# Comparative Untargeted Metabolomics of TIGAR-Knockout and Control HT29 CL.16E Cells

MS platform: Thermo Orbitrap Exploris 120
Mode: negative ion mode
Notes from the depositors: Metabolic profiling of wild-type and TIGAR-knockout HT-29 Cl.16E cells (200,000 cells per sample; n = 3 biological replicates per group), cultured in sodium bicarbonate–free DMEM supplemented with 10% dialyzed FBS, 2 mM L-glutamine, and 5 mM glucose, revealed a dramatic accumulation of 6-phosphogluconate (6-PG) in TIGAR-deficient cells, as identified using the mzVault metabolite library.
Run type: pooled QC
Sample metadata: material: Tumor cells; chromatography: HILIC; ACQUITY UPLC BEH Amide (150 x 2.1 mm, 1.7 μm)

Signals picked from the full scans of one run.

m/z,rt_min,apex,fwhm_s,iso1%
402.0391,3.58,6.2e5,1,-
552.2017,3.58,2.7e5,1,-
636.3880,3.58,2.5e5,2,44
556.2414,3.58,2.2e5,3,-
661.0870,3.58,1.9e5,1,-
426.0758,3.58,1.9e5,1,-
529.0809,3.58,1.7e5,2,-
419.1356,3.58,1.6e5,1,-
469.2090,3.58,1.5e5,4,-
445.1993,3.58,1.5e5,1,-
613.3000,3.58,1.3e5,2,-
473.0752,3.58,1.2e5,1,-
460.0427,3.58,6.9e5,2,-
557.1370,3.58,2.9e5,2,28
642.0939,3.58,2.1e5,2,33
426.0372,3.58,1.6e5,1,-
410.0618,3.58,1.6e5,1,-
405.0386,3.58,1.5e5,1,-
858.5055,3.58,1.4e5,1,-
645.0934,3.58,1.4e5,1,-
614.0983,3.59,4.1e5,1,21
430.0684,3.59,2.3e5,2,23
548.0931,3.59,2.2e5,1,-
419.0493,3.59,2.0e5,2,-
428.0541,3.59,1.7e5,3,-
528.2942,3.59,1.6e5,1,28
657.1048,3.59,1.4e5,1,-
570.0740,3.59,1.4e5,2,-
449.0507,3.59,1.4e5,1,-
603.0538,3.59,1.2e5,1,-
635.0451,3.59,1.1e5,1,-
724.0769,3.59,1.1e5,1,-
819.4154,3.59,1.1e5,1,-
520.9398,3.59,6.6e5,2,-
680.9508,3.59,6.3e5,2,-
839.2032,3.59,5.7e5,2,42
412.0583,3.59,5.5e5,2,16
667.1903,3.59,4.2e5,2,43
653.3757,3.59,4.2e5,2,29
696.9246,3.59,4.0e5,2,-
638.0442,3.59,3.3e5,2,18
440.0532,3.59,2.9e5,2,-
807.3773,3.59,2.6e5,1,42
969.3838,3.59,2.4e5,2,36
564.0715,3.59,2.2e5,2,-
607.2232,3.59,2.2e5,3,48
506.0248,3.59,1.8e5,3,24
805.3621,3.59,1.6e5,2,-
523.1808,3.59,1.5e5,1,-
547.0928,3.59,1.4e5,3,-
464.1433,3.59,1.2e5,1,27
589.2127,3.59,1.2e5,2,-
551.0871,3.59,1.2e5,2,-
713.3518,3.59,1.2e5,2,-
456.1386,3.59,1.1e5,1,-
516.1306,3.60,3.4e5,2,24
484.0407,3.60,2.6e5,2,16
856.9354,3.60,1.9e5,1,-
872.9097,3.60,1.7e5,1,-
667.3038,3.60,1.6e5,2,31
489.1310,3.60,1.6e5,2,-
657.3906,3.60,1.2e5,2,41
712.8971,3.60,1.1e5,1,-
682.4019,3.61,6.2e5,3,35
651.3602,3.61,2.4e5,3,36
637.3808,3.61,1.2e5,3,36
530.1136,3.62,1.4e5,2,-
513.0872,3.63,3.7e5,2,25
625.3449,3.63,1.2e5,4,32
485.0744,3.65,2.5e5,2,-
611.3655,3.65,2.2e5,3,30
444.9919,3.65,4.1e5,2,-
574.1366,3.65,1.7e5,2,-
498.0588,3.65,1.1e5,2,-
432.0232,3.66,5.7e5,1,15
509.1807,3.66,1.2e5,1,-
429.1983,3.66,1.1e5,2,-
685.2007,3.67,6.8e5,2,38
550.0938,3.67,3.1e5,3,21
460.0965,3.67,2.7e5,3,12
439.2197,3.67,2.5e5,3,-
517.1178,3.67,1.6e5,2,23
487.1078,3.67,1.6e5,3,35
713.4739,3.67,1.5e5,3,114
502.0706,3.67,1.2e5,2,-
481.0043,3.67,1.2e5,3,-
497.9948,3.67,7.1e5,3,-
491.9645,3.67,6.0e5,2,-
488.9688,3.67,5.8e5,3,-
489.9673,3.67,5.7e5,2,-
875.0516,3.67,5.3e5,2,59
492.9628,3.67,4.7e5,3,-
496.9972,3.67,4.5e5,3,-
498.9949,3.67,3.9e5,3,-
472.0007,3.67,3.6e5,2,25
873.0537,3.67,3.1e5,2,78
442.1417,3.67,2.8e5,4,17
473.1808,3.67,2.8e5,4,22
493.9623,3.67,2.7e5,3,-
566.0402,3.67,2.7e5,2,37
